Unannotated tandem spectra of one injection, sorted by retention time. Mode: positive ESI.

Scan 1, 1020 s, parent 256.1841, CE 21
```
- [125.1073 1]
- [194.0092 4]
- [256.1840 100]
```

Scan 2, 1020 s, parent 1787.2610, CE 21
```
- [173.0609 68]
- [183.3602 75]
- [203.7250 80]
- [249.3501 74]
- [252.1274 73]
- [304.7069 76]
- [322.1118 86]
- [333.8665 74]
- [403.2325 83]
- [472.2348 90]
- [519.1583 81]
- [1050.9227 98]
- [1464.0391 100]
```

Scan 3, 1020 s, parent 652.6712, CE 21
```
- [79.1052 16]
- [88.1121 100]
- [93.9960 17]
- [100.0157 16]
- [108.1209 18]
- [325.3930 18]
- [358.8004 18]
```

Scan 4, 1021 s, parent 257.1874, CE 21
```
- [195.0126 3]
- [257.1876 100]
```

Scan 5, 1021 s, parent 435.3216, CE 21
```
- [52.0481 85]
- [53.9570 70]
- [53.9708 71]
- [64.0676 78]
- [294.0060 82]
- [399.0007 100]
- [423.3186 82]
```

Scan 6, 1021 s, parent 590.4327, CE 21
```
- [74.1071 14]
- [102.1278 100]
- [192.9475 14]
- [219.9000 14]
- [244.9765 14]
- [328.2798 15]
- [442.2606 14]
- [574.7625 15]
- [590.4297 40]
```

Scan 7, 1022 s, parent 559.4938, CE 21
```
- [64.9775 58]
- [115.9376 55]
- [482.1652 59]
- [517.4447 100]
```

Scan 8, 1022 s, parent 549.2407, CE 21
```
- [202.0656 81]
- [313.3037 42]
- [413.2657 100]
- [513.8309 43]
```

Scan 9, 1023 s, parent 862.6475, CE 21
```
- [128.0995 21]
- [200.2008 100]
- [301.3436 21]
- [302.9606 17]
- [304.9127 19]
- [428.2031 18]
- [590.4111 17]
- [782.9197 20]
- [862.6473 37]
```

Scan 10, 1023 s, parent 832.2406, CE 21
```
- [149.0452 9]
- [221.0846 14]
- [239.0953 13]
- [281.0522 14]
- [287.9679 8]
- [299.0622 18]
- [318.8914 9]
- [352.8863 8]
- [355.0699 81]
- [415.0373 14]
- [695.9311 8]
- [770.1512 8]
- [832.2401 100]
```

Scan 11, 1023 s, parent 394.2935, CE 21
```
- [71.0857 72]
- [86.9720 45]
- [112.9431 37]
- [143.8123 46]
- [149.0234 54]
- [150.0265 67]
- [160.1753 46]
- [164.9211 48]
- [184.0492 50]
- [209.1174 100]
- [235.2791 40]
- [326.6889 43]
```

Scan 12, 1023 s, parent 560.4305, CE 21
```
- [64.9775 51]
- [121.0942 49]
- [150.9935 45]
- [158.9642 60]
- [170.1541 100]
- [201.9887 51]
- [228.9966 46]
- [286.0567 47]
- [287.9065 42]
- [334.2535 51]
- [335.0356 48]
- [374.2587 44]
- [406.8135 47]
- [425.8241 48]
- [433.1918 50]
- [438.6918 47]
```

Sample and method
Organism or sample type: Homo sapiens; human cytomegalovirus
Mass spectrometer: Thermo Orbitrap Exploris 240
Sample: time: 72 hours post infection; material: cultured primary fibroblast cells; strain: primary human foreskin fibroblasts (HFF); method: positive mode, reversed phase C18; dose: 100 ug/mL; treatment: HCMV infection with phosphonoacetic acid
Data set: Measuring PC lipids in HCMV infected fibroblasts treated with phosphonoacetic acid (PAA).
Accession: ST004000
